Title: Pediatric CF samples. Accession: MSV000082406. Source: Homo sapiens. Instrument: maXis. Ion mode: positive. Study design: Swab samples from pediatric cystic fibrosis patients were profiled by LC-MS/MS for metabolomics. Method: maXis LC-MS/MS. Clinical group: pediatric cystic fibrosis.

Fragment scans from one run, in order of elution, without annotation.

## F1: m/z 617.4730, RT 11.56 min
118.083 3
139.152 2
145.098 3
180.111 3
186.118 2
227.200 100
228.204 8
231.217 3
255.238 4
259.171 3
303.155 4
307.187 8
308.201 3
309.278 30
310.288 4
311.292 5
312.292 3
319.186 22
320.194 2
343.221 3
355.276 2
447.294 3
471.379 6
529.413 2
563.380 4
580.905 2
615.470 5
617.478 9

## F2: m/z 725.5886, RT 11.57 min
81.025 3
108.093 4
111.079 3
117.092 4
123.115 3
137.140 4
166.128 3
167.142 3
195.147 3
199.096 3
227.197 4
233.153 3
261.257 3
272.272 3
283.264 11
284.264 7
285.265 4
288.186 3
292.222 3
389.253 5
398.278 3
411.275 3
417.247 3
421.322 3
421.353 3
451.261 3
469.297 5
505.324 5
585.402 3
659.506 3
679.475 4
721.608 4
722.615 6
723.509 4
723.573 18
725.588 100

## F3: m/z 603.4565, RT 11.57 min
123.116 3
133.057 3
135.116 4
137.098 3
145.063 2
145.101 3
147.119 3
149.100 2
161.150 2
177.087 2
189.129 3
199.139 2
213.020 2
227.126 3
227.199 2
233.021 3
255.233 4
275.161 2
283.258 3
291.155 2
297.283 3
305.179 3
317.174 9
319.187 100
320.194 14
320.233 2
339.325 2
344.215 3
351.252 3
365.135 12
366.132 2
396.363 3
525.333 2
600.425 3
601.457 13
603.457 27

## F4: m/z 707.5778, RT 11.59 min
109.102 1
123.093 1
123.116 1
133.087 1
137.098 1
139.145 1
175.126 1
194.103 1
207.149 1
227.197 8
228.214 1
243.099 2
249.142 1
277.170 1
278.250 2
291.219 1
309.280 5
310.282 6
311.293 6
312.299 4
365.134 32
365.236 1
366.138 7
391.242 1
395.238 1
411.332 1
451.279 1
453.302 2
497.334 1
513.041 1
643.464 1
703.498 1
704.493 1
704.552 1
705.536 2
707.577 100

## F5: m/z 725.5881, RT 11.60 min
93.071 4
97.104 4
99.044 3
151.144 3
157.105 3
164.011 3
172.958 3
175.131 4
181.121 3
183.206 4
201.120 4
227.183 4
255.226 4
283.266 7
284.264 11
317.133 3
322.200 4
327.279 3
331.201 4
353.237 5
383.370 3
389.253 4
409.268 3
438.304 5
443.237 4
443.278 6
445.278 3
561.370 4
563.382 3
603.425 3
659.513 4
722.557 5
722.608 5
723.469 3
723.564 22
725.587 100

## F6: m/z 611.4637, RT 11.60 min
95.047 9
107.091 10
149.131 7
155.110 7
158.121 7
163.107 7
177.118 10
181.127 6
194.132 8
199.145 7
213.160 6
215.108 8
241.158 11
255.166 7
260.168 7
281.250 9
299.160 74
300.157 7
301.196 7
307.124 7
309.277 100
310.277 10
310.307 6
315.148 8
327.194 26
329.206 7
337.105 22
369.312 12
412.359 9
495.433 6
525.435 6
608.420 14
608.516 7
609.335 11
609.498 19
611.462 60

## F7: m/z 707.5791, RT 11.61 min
153.086 1
183.120 1
195.136 1
205.121 1
227.200 10
228.200 2
231.143 1
233.073 2
269.256 1
283.259 1
309.279 4
310.285 7
311.291 11
312.299 4
313.296 2
346.241 1
365.135 33
366.140 7
367.146 1
378.326 1
420.284 1
427.223 1
465.364 1
544.403 1
554.386 2
554.867 1
584.388 1
622.741 1
638.957 1
643.471 2
677.455 1
703.511 1
704.516 1
705.481 1
705.577 1
707.579 100

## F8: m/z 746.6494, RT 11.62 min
115.074 2
121.104 2
197.113 3
233.170 3
309.277 100
310.283 20
311.292 10
313.199 4
351.220 3
371.244 2
380.246 6
389.250 7
390.253 2
409.770 3
438.285 6
447.297 2
467.305 3
496.821 3
506.342 3
524.867 2
525.356 3
525.850 3
554.373 4
554.871 3
563.380 3
621.432 3
622.419 4
676.584 5
679.470 3
680.464 3
737.506 4
738.518 2
743.540 4
744.554 5
744.841 22
746.653 6

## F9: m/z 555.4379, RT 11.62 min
83.089 7
105.064 5
109.098 5
111.115 4
133.096 7
137.085 6
145.102 4
150.101 4
153.126 5
155.140 6
156.148 4
162.995 5
165.057 5
165.131 5
167.141 5
187.142 6
217.164 6
226.254 6
243.133 100
244.138 15
245.228 12
257.160 4
269.156 7
273.148 16
274.145 4
280.266 4
282.049 4
296.266 5
365.130 5
467.350 4
552.547 4
553.439 4
555.439 55

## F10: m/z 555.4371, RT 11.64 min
81.072 5
97.099 5
105.072 6
119.087 4
123.118 11
133.084 7
135.125 7
147.120 5
161.128 5
166.133 5
173.111 5
174.999 6
201.162 6
219.216 4
226.045 6
227.022 4
240.122 4
241.123 6
243.136 100
244.141 13
245.227 4
246.151 7
252.273 5
253.256 6
273.141 8
283.254 9
309.291 4
369.359 4
499.391 4
537.169 6
555.435 50

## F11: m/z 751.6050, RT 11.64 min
80.946 3
109.060 3
117.090 4
129.058 3
153.125 3
157.129 3
159.114 3
189.163 4
209.155 3
213.114 3
227.200 6
233.220 3
275.129 3
275.168 3
309.236 3
309.276 26
310.278 9
311.289 7
312.297 4
328.190 3
333.296 5
341.206 3
395.243 4
410.261 3
447.285 4
469.245 7
469.516 3
485.289 3
513.010 3
725.858 4
747.576 6
748.597 7
749.518 6
749.574 6
749.679 3
751.605 100

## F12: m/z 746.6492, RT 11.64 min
117.089 8
157.121 4
197.112 4
226.952 4
309.278 100
310.278 21
311.293 7
331.208 3
371.245 3
380.253 4
380.747 5
389.256 10
409.269 6
429.276 3
438.291 5
438.792 4
447.293 9
448.290 5
467.308 4
467.817 3
468.303 4
497.329 9
505.331 6
525.349 8
554.391 3
574.399 5
621.421 6
676.583 5
677.586 5
679.467 5
737.497 6
738.510 4
743.568 5
743.628 3
744.558 4
744.839 32
